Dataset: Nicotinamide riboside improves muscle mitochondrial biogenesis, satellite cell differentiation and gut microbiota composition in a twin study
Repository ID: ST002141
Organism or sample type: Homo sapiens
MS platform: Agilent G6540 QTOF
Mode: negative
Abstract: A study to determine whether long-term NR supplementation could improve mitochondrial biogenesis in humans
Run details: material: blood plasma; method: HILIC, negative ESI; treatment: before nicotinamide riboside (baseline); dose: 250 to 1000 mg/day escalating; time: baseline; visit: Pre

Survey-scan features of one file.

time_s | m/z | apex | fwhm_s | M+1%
717 | 727.012 | 1.0e3 | 6 | -
717 | 861.006 | 1.0e3 | 36 | -
717 | 853.007 | 9.7e2 | 39 | -
717 | 899.011 | 8.4e2 | 5 | -
717 | 582.993 | 1.2e3 | 10 | -
717 | 334.993 | 1.2e3 | 12 | -
717 | 811.005 | 1.0e3 | 33 | -
717 | 331.001 | 8.8e2 | 5 | -
718 | 508.989 | 1.2e3 | 6 | -
718 | 729.003 | 1.1e3 | 37 | -
718 | 661.001 | 1.1e3 | 26 | -
718 | 580.994 | 1.1e3 | 7 | -
718 | 291.005 | 1.1e3 | 4 | -
718 | 769.003 | 9.8e2 | 28 | -
718 | 959.007 | 9.7e2 | 21 | -
718 | 859.008 | 9.5e2 | 13 | -
718 | 286.989 | 9.5e2 | 12 | -
718 | 502.995 | 9.4e2 | 8 | -
719 | 536.993 | 9.4e2 | 7 | -
719 | 803.006 | 9.3e2 | 65 | -
719 | 991.009 | 8.2e2 | 35 | -
719 | 212.996 | 9.0e2 | 13 | -
720 | 683.002 | 1.1e3 | 18 | -
720 | 763.005 | 1.1e3 | 18 | -
720 | 765.004 | 1.1e3 | 40 | -
720 | 759.004 | 1.0e3 | 35 | -
721 | 650.999 | 1.2e3 | 20 | -
721 | 402.999 | 1.2e3 | 23 | -
721 | 246.995 | 1.0e3 | 13 | -
721 | 789.000 | 1.0e3 | 16 | -
721 | 304.995 | 8.8e2 | 7 | -
721 | 751.013 | 8.6e2 | 2 | -
721 | 236.982 | 1.2e3 | 13 | -
721 | 616.998 | 1.2e3 | 18 | -
721 | 230.988 | 1.2e3 | 38 | -
721 | 863.013 | 1.0e3 | 9 | -
721 | 729.010 | 9.2e2 | 6 | -
721 | 785.001 | 9.0e2 | 12 | -
722 | 695.006 | 1.2e3 | 8 | -
722 | 679.003 | 1.2e3 | 67 | -
722 | 689.008 | 1.1e3 | 5 | -
722 | 258.999 | 1.0e3 | 18 | -
722 | 495.000 | 1.2e3 | 10 | -
722 | 608.998 | 1.2e3 | 12 | -
723 | 274.992 | 1.2e3 | 34 | -
723 | 334.988 | 1.0e3 | 10 | -
723 | 610.999 | 9.8e2 | 6 | -
723 | 901.004 | 8.2e2 | 16 | -
724 | 690.998 | 1.1e3 | 12 | -
724 | 723.004 | 1.1e3 | 16 | -
724 | 925.007 | 1.0e3 | 23 | -
724 | 292.989 | 1.0e3 | 24 | -
724 | 399.001 | 1.0e3 | 5 | -
724 | 113.989 | 8.2e2 | 14 | -
724 | 412.991 | 1.0e3 | 10 | -
724 | 844.997 | 8.3e2 | 9 | -
725 | 485.000 | 1.2e3 | 9 | -
725 | 360.992 | 1.1e3 | 22 | -
725 | 776.998 | 1.1e3 | 5 | -
725 | 817.007 | 1.0e3 | 23 | -
725 | 380.995 | 1.2e3 | 7 | -
725 | 699.000 | 1.2e3 | 68 | -
725 | 717.001 | 1.2e3 | 37 | -
725 | 306.999 | 1.1e3 | 6 | -
725 | 320.999 | 1.0e3 | 18 | -
725 | 741.003 | 1.0e3 | 29 | -
725 | 360.996 | 9.9e2 | 6 | -
725 | 893.009 | 9.8e2 | 15 | -
725 | 871.007 | 9.4e2 | 21 | -
725 | 981.012 | 8.1e2 | 21 | -
726 | 354.996 | 1.2e3 | 10 | -
726 | 404.995 | 1.2e3 | 15 | -
726 | 713.005 | 1.2e3 | 24 | -
726 | 455.002 | 1.2e3 | 3 | -
726 | 130.993 | 1.1e3 | 79 | -
726 | 593.002 | 1.1e3 | 4 | -
726 | 1034.000 | 1.1e3 | 10 | -
726 | 979.006 | 9.5e2 | 28 | -
726 | 821.005 | 9.2e2 | 31 | -
726 | 845.011 | 9.0e2 | 6 | -
727 | 474.992 | 1.2e3 | 17 | -
727 | 288.999 | 8.9e2 | 9 | -
727 | 522.994 | 1.2e3 | 4 | -
727 | 823.005 | 1.2e3 | 50 | -
727 | 398.993 | 1.1e3 | 5 | -
727 | 801.005 | 9.5e2 | 22 | -
727 | 262.994 | 9.2e2 | 6 | -
727 | 1015.012 | 8.6e2 | 11 | -
728 | 316.990 | 1.2e3 | 10 | -
728 | 392.988 | 1.2e3 | 11 | -
728 | 751.003 | 1.0e3 | 11 | -
728 | 887.006 | 8.8e2 | 26 | -
728 | 460.997 | 1.2e3 | 15 | -
728 | 767.000 | 1.2e3 | 53 | -
728 | 290.994 | 1.2e3 | 11 | -
728 | 588.994 | 9.4e2 | 6 | -
728 | 777.009 | 9.2e2 | 6 | -
729 | 544.993 | 1.1e3 | 8 | -
729 | 703.000 | 1.0e3 | 55 | -
729 | 753.005 | 1.0e3 | 45 | -
729 | 700.995 | 1.0e3 | 6 | -
729 | 815.012 | 8.5e2 | 13 | -
729 | 862.999 | 8.2e2 | 7 | -
730 | 348.992 | 1.0e3 | 8 | -
730 | 762.999 | 9.7e2 | 9 | -
730 | 454.996 | 1.2e3 | 9 | -
730 | 579.005 | 1.1e3 | 8 | -
730 | 252.992 | 8.6e2 | 6 | -
730 | 785.009 | 8.1e2 | 7 | -
731 | 280.987 | 1.2e3 | 6 | -
731 | 578.995 | 1.1e3 | 9 | -
731 | 250.991 | 1.1e3 | 19 | -
731 | 837.006 | 9.6e2 | 79 | -
732 | 741.011 | 1.2e3 | 4 | -
732 | 447.003 | 1.2e3 | 6 | -
732 | 428.996 | 1.1e3 | 18 | -
732 | 386.994 | 1.1e3 | 4 | -
732 | 557.000 | 1.1e3 | 4 | -
732 | 809.002 | 1.1e3 | 50 | -
732 | 362.996 | 1.0e3 | 13 | -
732 | 903.006 | 9.7e2 | 21 | -
732 | 789.007 | 9.5e2 | 13 | -
732 | 686.995 | 8.5e2 | 5 | -
732 | 608.995 | 1.2e3 | 9 | -
732 | 877.007 | 1.0e3 | 59 | -
732 | 256.989 | 1.0e3 | 6 | -
732 | 399.000 | 9.9e2 | 5 | -
732 | 997.012 | 9.2e2 | 23 | -
732 | 756.999 | 9.1e2 | 5 | -
733 | 575.003 | 1.2e3 | 8 | -
733 | 510.998 | 1.2e3 | 13 | -
733 | 779.001 | 8.0e2 | 4 | -
733 | 577.000 | 1.2e3 | 38 | -
733 | 508.992 | 1.1e3 | 4 | -
733 | 895.002 | 9.8e2 | 38 | -
733 | 703.007 | 9.8e2 | 6 | -
733 | 282.998 | 9.4e2 | 18 | -
734 | 352.994 | 1.1e3 | 6 | -
734 | 691.004 | 1.1e3 | 23 | -
734 | 825.006 | 1.0e3 | 36 | -
734 | 332.994 | 9.8e2 | 6 | -
735 | 663.002 | 1.2e3 | 14 | -
735 | 570.996 | 1.2e3 | 35 | -
735 | 322.995 | 1.1e3 | 11 | -
735 | 833.005 | 9.7e2 | 39 | -
735 | 915.009 | 9.3e2 | 26 | -
735 | 290.998 | 8.8e2 | 6 | -
735 | 362.991 | 1.2e3 | 7 | -
735 | 827.013 | 9.8e2 | 4 | -
735 | 212.980 | 9.1e2 | 5 | -
735 | 288.993 | 8.9e2 | 10 | -
735 | 722.998 | 8.9e2 | 10 | -
736 | 286.983 | 1.1e3 | 7 | -
736 | 698.998 | 9.9e2 | 3 | -
736 | 781.013 | 9.0e2 | 6 | -
736 | 522.993 | 1.2e3 | 4 | -
736 | 424.993 | 1.1e3 | 15 | -
736 | 876.999 | 1.0e3 | 3 | -
736 | 302.992 | 1.0e3 | 10 | -
736 | 266.991 | 8.6e2 | 11 | -
737 | 771.006 | 1.2e3 | 26 | -
737 | 260.994 | 9.3e2 | 12 | -
737 | 891.010 | 8.7e2 | 34 | -
737 | 931.001 | 8.3e2 | 5 | -
737 | 278.989 | 8.0e2 | 6 | -
738 | 644.999 | 1.2e3 | 12 | -
738 | 262.994 | 1.2e3 | 11 | -
738 | 694.995 | 1.1e3 | 12 | -
738 | 859.003 | 1.0e3 | 9 | -
738 | 321.001 | 9.6e2 | 4 | -
738 | 901.009 | 8.6e2 | 13 | -
738 | 853.004 | 8.4e2 | 6 | -
738 | 281.002 | 8.0e2 | 4 | -
738 | 838.999 | 9.9e2 | 10 | -
738 | 310.992 | 8.5e2 | 7 | -
739 | 420.999 | 1.2e3 | 6 | -
739 | 761.004 | 1.2e3 | 56 | -
739 | 642.998 | 9.8e2 | 6 | -
739 | 799.006 | 9.4e2 | 21 | -
739 | 600.995 | 1.1e3 | 19 | -
739 | 348.997 | 9.4e2 | 3 | -
740 | 723.009 | 1.2e3 | 6 | -
740 | 879.011 | 1.0e3 | 10 | -
740 | 513.004 | 9.4e2 | 6 | -
741 | 366.993 | 1.1e3 | 13 | -
741 | 514.995 | 1.1e3 | 17 | -
741 | 788.998 | 9.9e2 | 7 | -
741 | 494.995 | 1.2e3 | 10 | -
741 | 386.990 | 1.1e3 | 10 | -
741 | 683.001 | 1.1e3 | 15 | -
741 | 774.999 | 9.4e2 | 23 | -
742 | 380.995 | 1.2e3 | 15 | -
742 | 342.990 | 1.2e3 | 28 | -
742 | 426.987 | 1.2e3 | 9 | -
742 | 721.007 | 9.5e2 | 6 | -
742 | 793.007 | 8.8e2 | 6 | -
743 | 236.979 | 8.6e2 | 11 | -
743 | 845.013 | 8.0e2 | 7 | -
743 | 588.994 | 1.2e3 | 9 | -
743 | 394.986 | 1.1e3 | 5 | -
743 | 574.995 | 1.0e3 | 7 | -
743 | 885.008 | 8.1e2 | 24 | -
743 | 283.000 | 8.1e2 | 5 | -
744 | 759.009 | 9.9e2 | 5 | -
744 | 889.007 | 9.0e2 | 29 | -
744 | 348.992 | 1.1e3 | 8 | -
744 | 424.990 | 1.0e3 | 6 | -
744 | 280.989 | 1.0e3 | 6 | -
745 | 586.993 | 9.4e2 | 4 | -
745 | 839.010 | 8.9e2 | 3 | -
745 | 247.001 | 8.9e2 | 7 | -
746 | 645.003 | 9.9e2 | 5 | -
746 | 614.999 | 1.2e3 | 34 | -
746 | 853.012 | 9.0e2 | 7 | -
747 | 815.012 | 8.8e2 | 5 | -
748 | 348.999 | 9.5e2 | 6 | -
